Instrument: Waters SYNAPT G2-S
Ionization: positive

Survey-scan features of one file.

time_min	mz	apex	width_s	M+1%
19.46	687.196	3.9e2	12	-
19.46	127.024	2.1e2	10	-
19.46	423.196	1.4e2	8	-
19.46	761.226	1.4e2	7	-
19.46	460.476	1.4e2	17	-
19.48	142.976	1.9e2	9	-
19.50	354.284	4.2e2	20	-
19.50	156.966	2.1e2	10	-
19.50	141.004	1.7e2	34	-
19.50	752.222	1.6e2	12	-
19.52	262.980	4.0e2	24	-
19.52	400.972	2.5e2	24	-
19.52	273.165	2.4e2	13	-
19.52	307.017	2.1e2	5	-
19.52	267.038	2.0e2	19	-
19.52	340.987	1.9e2	16	-
19.52	389.011	1.6e2	16	-
19.52	836.246	1.2e2	5	-
19.53	833.220	1.8e2	8	-
19.53	570.595	1.5e2	16	-
19.55	686.203	3.9e2	4	-
19.55	306.305	3.8e2	30	-
19.55	287.042	2.4e2	9	-
19.55	376.354	1.9e2	10	-
19.55	731.135	1.6e2	12	-
19.55	801.254	1.4e2	6	-
19.55	303.016	1.3e2	11	-
19.57	189.113	1.8e2	44	-
19.57	300.989	1.6e2	24	-
19.57	148.086	1.6e2	27	-
19.57	779.146	1.5e2	12	-
19.58	284.048	3.3e2	6	-
19.58	359.240	2.7e2	21	-
19.58	399.248	2.1e2	9	-
19.60	761.204	1.8e2	10	-
19.62	835.237	3.3e2	13	-
19.62	171.147	2.2e2	8	-
19.62	258.278	2.2e2	16	-
19.62	344.982	1.7e2	27	-
19.65	240.003	1.8e2	16	-
19.65	228.005	1.6e2	7	-
19.65	570.458	1.3e2	10	-
19.66	323.994	3.3e2	13	-
19.66	762.220	3.0e2	32	-
19.66	693.181	2.7e2	24	-
19.66	200.987	2.2e2	13	-
19.66	309.008	2.0e2	22	-
19.66	149.021	1.8e2	11	-
19.66	187.125	1.7e2	16	-
19.68	799.242	4.2e2	25	-
19.68	496.952	3.2e2	31	-
19.68	367.015	1.6e2	15	-
19.68	274.973	1.6e2	25	-
19.68	487.496	1.3e2	10	-
19.70	348.327	2.2e2	43	-
19.70	752.242	1.3e2	5	-
19.70	389.396	1.3e2	13	-
19.72	225.023	2.0e2	7	-
19.72	161.039	1.4e2	12	-
19.72	173.078	1.3e2	8	-
19.73	801.243	3.1e2	12	-
19.73	169.132	2.9e2	5	-
19.73	226.179	2.6e2	43	-
19.73	324.984	2.4e2	6	-
19.73	516.538	2.2e2	34	-
19.73	355.066	2.1e2	15	-
19.73	209.171	1.8e2	14	-
19.73	183.998	1.3e2	12	-
19.73	258.969	1.2e2	12	-
19.75	308.010	3.0e2	4	-
19.75	182.997	2.4e2	16	-
19.75	143.019	2.0e2	20	-
19.75	126.998	1.9e2	25	-
19.75	209.152	1.7e2	22	-
19.77	362.364	4.1e2	6	-
19.77	324.987	3.2e2	12	-
19.77	244.020	2.6e2	9	-
19.77	158.996	2.2e2	16	-
19.77	247.166	2.1e2	8	-
19.77	570.594	2.0e2	21	-
19.77	123.040	1.3e2	5	-
19.78	102.968	3.8e2	30	-
19.78	481.978	1.9e2	20	-
19.78	753.231	1.8e2	14	-
19.78	356.968	1.7e2	6	-
19.80	133.063	4.2e2	21	-
19.80	326.373	1.8e2	6	-
19.80	310.200	1.6e2	7	-
19.80	339.969	1.3e2	14	-
19.80	125.107	1.3e2	15	-
19.80	233.077	1.2e2	25	-
19.82	711.200	3.0e2	15	-
19.82	611.187	2.4e2	13	-
19.82	230.245	2.0e2	13	-
19.82	836.240	1.5e2	11	-
19.82	487.513	1.4e2	6	-
19.82	663.450	1.3e2	33	-
19.82	142.975	1.2e2	11	-
19.84	307.013	4.2e2	5	-
19.84	284.047	3.2e2	12	-
